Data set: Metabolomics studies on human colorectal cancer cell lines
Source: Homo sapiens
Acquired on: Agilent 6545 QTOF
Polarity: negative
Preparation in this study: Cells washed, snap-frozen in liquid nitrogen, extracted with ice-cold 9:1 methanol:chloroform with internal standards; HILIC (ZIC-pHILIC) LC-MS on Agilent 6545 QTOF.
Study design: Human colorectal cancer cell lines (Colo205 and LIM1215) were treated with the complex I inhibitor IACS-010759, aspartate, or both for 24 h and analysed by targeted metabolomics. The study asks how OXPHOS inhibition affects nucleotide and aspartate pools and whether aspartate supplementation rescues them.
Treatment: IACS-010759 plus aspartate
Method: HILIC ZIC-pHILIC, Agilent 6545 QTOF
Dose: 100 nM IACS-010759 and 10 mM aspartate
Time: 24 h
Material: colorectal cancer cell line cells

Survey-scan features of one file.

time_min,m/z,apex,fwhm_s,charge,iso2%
29.47,336.918,1.1e4,6,-,-
29.47,164.035,1.1e4,59,-,-
29.47,297.152,1.1e4,45,-,-
29.47,194.905,1.1e4,8,-,-
29.48,249.993,2.2e5,70,-,-
29.48,471.964,3.6e4,34,-,-
29.48,397.060,1.3e4,66,1,-
29.54,417.094,1.3e4,6,-,-
29.62,435.105,2.0e4,5,-,-
30.08,435.106,1.8e4,8,-,-
30.30,230.986,4.1e4,6,-,-
30.30,188.035,2.1e4,5,1,-
30.30,180.989,2.0e4,5,-,-
30.30,231.005,2.0e4,5,-,-
30.30,288.975,1.8e4,4,-,-
30.30,338.972,1.7e4,5,-,-
30.30,538.958,1.6e4,5,1,-
30.30,388.968,1.6e4,5,-,-
30.30,438.965,1.5e4,5,-,-
30.30,144.045,1.4e4,5,-,-
30.30,488.963,1.4e4,5,-,-
30.30,223.170,1.2e4,4,1,-
30.30,181.005,1.1e4,4,-,-
30.32,280.983,3.2e4,7,1,-
30.32,344.977,2.6e4,6,1,-
30.32,344.998,1.3e4,7,-,-
30.32,130.992,1.2e4,5,-,-
30.32,294.982,1.2e4,5,-,-
30.32,244.985,1.1e4,6,-,-
30.33,311.168,2.7e4,11,-,-
30.33,435.106,2.4e4,7,-,-
30.33,444.972,1.5e4,58,1,-
30.33,281.002,1.5e4,7,-,-
30.33,115.920,1.3e4,16,-,-
30.33,560.873,1.2e4,104,-,-
30.34,337.904,2.1e4,77,-,-
30.34,336.898,1.9e4,7,-,-
30.34,252.998,1.3e4,112,1,-
30.34,311.187,1.3e4,11,-,-
30.34,253.017,1.3e4,110,1,-
30.34,440.872,1.2e4,8,1,31
30.35,94.981,1.2e5,11,-,-
30.35,94.993,5.9e4,11,-,-
30.35,471.965,1.7e4,12,-,-
30.36,417.073,3.5e4,110,1,-
30.37,394.975,2.1e4,40,-,-
30.37,76.970,2.0e4,11,-,-
30.37,330.980,1.6e4,17,-,-
30.37,394.997,1.1e4,22,-,-
30.38,1169.972,4.1e4,133,1,-
30.38,234.004,1.5e4,121,-,-
30.38,255.232,1.1e4,78,1,-
30.39,283.264,1.1e4,87,-,-
30.43,337.925,1.1e4,80,-,-
30.74,352.098,1.3e4,5,-,-
30.88,805.986,8.5e4,135,1,-
30.89,981.995,8.2e5,89,-,-
30.95,827.987,1.4e4,135,-,-
30.96,435.107,1.3e4,8,-,-
